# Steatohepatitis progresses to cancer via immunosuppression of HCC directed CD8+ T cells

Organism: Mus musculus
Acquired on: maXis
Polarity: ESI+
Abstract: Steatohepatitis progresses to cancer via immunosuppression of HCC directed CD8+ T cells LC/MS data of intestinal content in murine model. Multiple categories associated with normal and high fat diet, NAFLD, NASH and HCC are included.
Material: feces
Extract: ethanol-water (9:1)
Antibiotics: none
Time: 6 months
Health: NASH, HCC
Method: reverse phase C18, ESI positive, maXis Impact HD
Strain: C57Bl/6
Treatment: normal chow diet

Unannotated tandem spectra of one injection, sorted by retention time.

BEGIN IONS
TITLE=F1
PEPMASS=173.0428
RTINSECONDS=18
82.0641 5
86.0957 4
114.0592 5
116.0701 12
128.0709 100
173.0431 35
END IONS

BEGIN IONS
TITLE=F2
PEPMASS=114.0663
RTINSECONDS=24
100.9488 13
114.0649 100
END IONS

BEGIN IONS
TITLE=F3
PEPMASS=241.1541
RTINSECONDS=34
84.0382 7
103.0503 6
114.0660 11
116.0729 7
118.9396 6
120.0778 5
130.0924 6
153.9771 7
155.9760 4
162.0567 4
170.0512 7
174.9947 6
178.0566 6
182.0876 5
196.9986 7
198.9299 6
212.0416 11
231.0595 8
234.2799 6
237.0387 7
239.1084 4
241.1560 100
END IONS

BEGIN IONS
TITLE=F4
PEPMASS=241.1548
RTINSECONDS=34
114.0641 8
121.0273 7
127.0491 12
133.0528 4
137.0615 6
138.9566 4
144.9563 5
165.0503 6
166.0734 5
177.0125 6
178.0759 7
182.0820 6
184.0639 10
186.0465 6
188.1886 4
196.0717 6
196.0961 7
206.0469 5
218.0343 5
220.0207 6
223.1481 5
241.1539 100
END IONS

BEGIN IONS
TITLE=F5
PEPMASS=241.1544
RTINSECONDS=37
96.0450 3
114.0640 6
132.0634 5
133.0684 5
136.0815 4
148.1108 4
156.0708 4
171.0203 7
176.0695 3
177.1239 4
177.9773 5
182.0672 3
194.1185 11
197.1256 3
199.1158 5
218.9825 3
221.0386 5
222.0977 4
226.0167 4
241.1549 100
END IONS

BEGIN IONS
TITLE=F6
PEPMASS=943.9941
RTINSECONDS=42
268.1047 5
362.0837 6
398.1262 5
421.1295 4
491.0977 4
522.1456 5
527.1454 4
551.5693 8
594.0033 7
610.2043 6
615.4168 8
690.7584 8
693.8470 4
714.2112 6
726.5341 7
741.5451 6
790.9508 4
808.0328 4
815.4862 5
842.7767 6
843.5967 7
943.9926 100
END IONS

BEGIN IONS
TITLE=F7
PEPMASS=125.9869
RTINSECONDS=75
84.9588 100
102.9655 10
114.0180 9
END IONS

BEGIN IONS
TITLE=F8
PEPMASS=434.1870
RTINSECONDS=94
86.0968 6
124.0800 5
125.0270 5
125.1348 5
140.1195 4
148.0620 10
168.0704 5
169.0987 10
190.1095 4
201.0702 6
204.0872 6
227.0931 6
240.1697 5
251.0688 5
316.1241 4
323.1583 5
416.1831 4
426.8316 5
431.1601 5
431.7108 4
432.2143 7
434.1847 100
END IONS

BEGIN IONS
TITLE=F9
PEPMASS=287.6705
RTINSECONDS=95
115.0402 12
115.0917 12
116.0713 24
124.0406 12
129.0987 12
130.0852 16
145.0716 10
155.0833 10
156.0816 13
175.1180 15
181.0611 11
181.0910 12
187.1441 100
188.1418 13
197.1288 10
204.1171 17
215.1407 48
237.1497 13
241.0890 14
243.1768 13
256.1367 17
270.1342 10
END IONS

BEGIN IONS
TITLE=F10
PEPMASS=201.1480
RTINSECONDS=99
86.0966 100
114.0673 9
114.9700 9
126.0632 10
128.9529 11
130.1016 6
136.0829 7
137.0873 6
146.9591 8
158.9554 11
159.9651 7
164.0832 7
165.0565 8
173.1298 10
175.1218 46
175.8897 9
176.9734 9
177.9726 7
182.0475 7
188.1096 9
188.2439 9
201.1468 47
END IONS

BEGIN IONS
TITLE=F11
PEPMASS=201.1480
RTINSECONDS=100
86.0968 95
87.0995 11
108.9566 12
110.0731 11
115.0384 11
116.0732 21
141.0650 15
141.9555 11
152.0577 18
156.1204 17
158.0931 12
159.0462 11
159.9444 16
171.9889 12
175.1192 20
178.1206 14
180.0545 11
182.9906 11
183.0775 15
187.1136 19
199.2216 13
201.1468 100
END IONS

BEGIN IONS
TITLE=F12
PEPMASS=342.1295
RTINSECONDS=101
86.0972 4
116.0710 100
136.0423 5
139.0485 5
155.0823 14
173.0901 7
181.0620 9
196.0633 14
213.1177 5
227.0642 13
229.0931 4
231.1049 8
330.1474 5
340.1462 5
END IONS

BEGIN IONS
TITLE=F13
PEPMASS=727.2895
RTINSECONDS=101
121.0275 24
151.0366 12
179.0348 19
187.0747 12
197.0481 34
204.0887 15
214.0661 12
253.0570 13
254.0805 15
256.0779 17
274.0945 100
275.0956 13
292.1039 72
300.1186 21
391.6904 13
442.2437 12
501.7205 13
506.2490 35
581.7369 16
605.7125 12
657.2313 21
709.3227 18
END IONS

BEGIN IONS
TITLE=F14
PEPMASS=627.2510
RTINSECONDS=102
121.0257 12
150.0575 14
167.0334 9
180.0665 14
186.0791 12
197.0425 9
205.0923 20
214.0742 12
256.0767 11
274.0963 100
275.0906 9
292.1022 41
307.1361 9
410.1491 9
424.1890 10
509.2393 17
575.1425 10
576.1713 10
622.6632 9
624.2511 9
625.2788 9
627.2585 13
END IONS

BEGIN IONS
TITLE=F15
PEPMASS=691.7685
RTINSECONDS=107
120.0852 9
121.0277 11
127.0412 8
197.0437 14
201.1254 10
204.0910 22
214.0544 10
214.0738 9
215.1480 10
217.0816 14
256.0856 19
271.1361 9
274.0914 100
275.0731 13
275.0934 21
292.0977 54
293.1071 13
415.1182 12
435.2000 9
546.1942 9
638.2844 10
688.2542 12
END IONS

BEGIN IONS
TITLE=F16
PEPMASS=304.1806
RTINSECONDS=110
120.0821 24
130.0874 25
139.0205 64
143.0714 27
159.1175 50
167.0169 100
168.0206 24
171.0126 19
173.1043 19
175.1269 20
185.0271 55
185.1679 26
213.0233 86
213.1567 33
215.0140 21
217.1429 24
246.1357 26
285.1866 19
287.0854 20
302.1128 22
302.1606 39
302.2047 31
END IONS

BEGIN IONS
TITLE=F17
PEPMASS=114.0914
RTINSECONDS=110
90.9501 3
114.0901 100
END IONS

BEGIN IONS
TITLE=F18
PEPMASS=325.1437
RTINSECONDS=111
85.0500 12
86.0981 20
116.0710 12
130.0727 14
130.0957 14
136.0746 19
147.0842 21
160.0417 23
166.0598 37
172.1017 15
173.0983 12
175.1233 17
188.1436 12
203.0570 12
213.1301 24
257.1734 12
266.0908 15
279.1449 16
295.1557 15
314.1883 15
318.9358 12
325.1423 100
END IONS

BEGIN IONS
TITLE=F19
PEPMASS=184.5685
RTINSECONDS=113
87.0265 17
106.0645 20
114.0365 15
115.0214 16
115.0558 5
118.0648 8
121.0108 5
130.0655 16
132.0809 30
133.0341 6
136.0572 13
137.0645 6
146.0611 5
147.0930 11
153.0529 17
159.0631 20
160.0429 100
162.0387 8
164.0714 11
173.0735 7
175.0875 53
176.0547 17
END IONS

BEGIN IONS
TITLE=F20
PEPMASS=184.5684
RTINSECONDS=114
87.0260 18
106.0654 18
114.0376 16
115.0208 19
116.0735 5
118.0640 7
130.0650 9
132.0818 19
136.0564 13
137.0642 9
146.0594 6
147.0927 10
153.0516 27
157.0766 6
158.0601 7
159.0619 19
160.0438 100
162.0391 8
164.0704 15
175.0869 45
176.0558 24
176.0882 5
END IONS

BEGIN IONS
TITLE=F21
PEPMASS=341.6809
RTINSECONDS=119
86.0964 79
110.0711 22
120.0829 7
132.1015 6
136.0766 4
163.0860 3
171.1113 5
176.0702 3
182.0816 3
204.1382 3
221.1032 4
224.0801 4
246.1469 6
252.1104 4
260.9874 3
273.1570 3
318.6823 6
319.1682 8
324.1283 8
325.1477 4
332.6717 4
341.6815 100
END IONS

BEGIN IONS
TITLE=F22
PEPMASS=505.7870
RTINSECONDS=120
127.0868 9
148.0345 4
162.0571 12
206.1146 5
254.1501 5
265.0614 5
340.1386 6
348.0051 5
375.2248 6
427.7490 11
428.2354 9
430.2585 7
447.1860 6
456.2534 5
468.1390 6
472.1568 6
487.1838 5
500.2598 5
503.2461 7
504.2029 5
504.2411 8
505.7863 100
END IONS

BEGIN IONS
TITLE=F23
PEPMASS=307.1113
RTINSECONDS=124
84.0807 62
123.0454 70
129.0862 38
129.1072 45
137.0596 39
146.0280 90
146.0577 44
172.0406 58
201.1215 37
210.8085 38
215.1414 93
235.1601 85
275.0358 38
282.0326 40
285.0338 48
286.7321 38
290.1042 38
292.1048 38
296.0754 37
299.1977 45
305.1115 77
305.1632 100
END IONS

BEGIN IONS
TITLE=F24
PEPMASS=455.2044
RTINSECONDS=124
84.0807 13
136.0749 12
158.0808 31
202.0516 12
264.0177 20
274.0529 15
276.1118 31
278.1019 16
318.9716 11
326.2489 12
336.1263 30
366.1905 11
392.1658 15
421.1964 12
424.8445 14
439.1091 13
439.1784 16
452.2449 14
453.1496 22
453.2148 20
453.2593 13
455.1999 100
END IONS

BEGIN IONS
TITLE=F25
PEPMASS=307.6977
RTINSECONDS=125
85.0873 24
130.0643 32
133.0301 30
145.0446 34
146.0270 46
147.0587 27
177.1513 30
203.1109 39
204.1381 26
215.1390 100
221.0463 23
235.1606 97
236.1671 40
245.0972 41
247.9688 26
249.1512 23
257.0326 26
257.1667 27
265.8881 30
299.6918 23
302.1909 26
307.6965 82
END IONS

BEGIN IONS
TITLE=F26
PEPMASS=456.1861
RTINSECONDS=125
84.0443 7
105.0347 7
120.0813 8
121.0656 18
158.0802 11
162.0598 14
191.0822 9
220.0264 7
244.0965 6
258.0992 13
276.1110 9
295.0901 7
296.1234 12
298.1270 8
318.1141 8
336.1264 24
373.1754 7
388.4673 8
410.1661 8
447.5382 7
454.1867 8
456.1842 100
END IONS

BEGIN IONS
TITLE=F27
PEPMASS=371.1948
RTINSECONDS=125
86.0957 85
116.0697 94
120.0693 52
148.0581 78
172.9280 55
196.0602 49
199.1813 54
225.0798 61
226.1089 46
229.1561 53
230.1134 79
231.0584 49
252.0699 49
254.0840 63
297.1874 52
307.1152 47
311.1148 46
318.1503 48
354.1696 62
362.6901 56
369.1732 100
371.1913 100
END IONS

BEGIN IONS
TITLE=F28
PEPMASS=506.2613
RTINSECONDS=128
98.0675 48
116.0724 90
120.0866 44
129.1033 98
151.0438 48
177.0644 43
185.0673 57
196.0578 56
197.1269 41
228.1377 44
229.1221 57
233.1283 42
234.2134 49
246.1433 93
364.1348 41
367.1416 100
445.1846 49
466.5430 44
503.2057 55
503.7267 62
504.2780 100
504.5772 43
END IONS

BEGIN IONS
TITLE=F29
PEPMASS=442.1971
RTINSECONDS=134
86.0968 30
110.0750 19
166.0651 27
176.0946 20
183.1551 20
189.0606 22
191.0763 19
252.0973 22
254.1239 18
257.0806 19
269.1261 27
315.1374 48
324.1625 30
330.6739 20
348.3722 18
371.6676 26
380.1652 21
414.2032 30
422.1674 19
439.2197 19
440.2363 24
442.1973 100
END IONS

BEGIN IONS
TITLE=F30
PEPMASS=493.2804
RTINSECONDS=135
85.0834 7
125.0431 7
155.1170 11
156.1173 8
163.1068 9
214.1897 10
230.1461 7
238.0789 5
251.0779 8
265.0885 9
281.1632 5
291.0569 5
366.8528 6
424.2152 6
451.4411 5
474.1584 6
490.2106 6
490.2780 9
491.1692 7
491.2100 11
491.2348 7
493.2797 100
END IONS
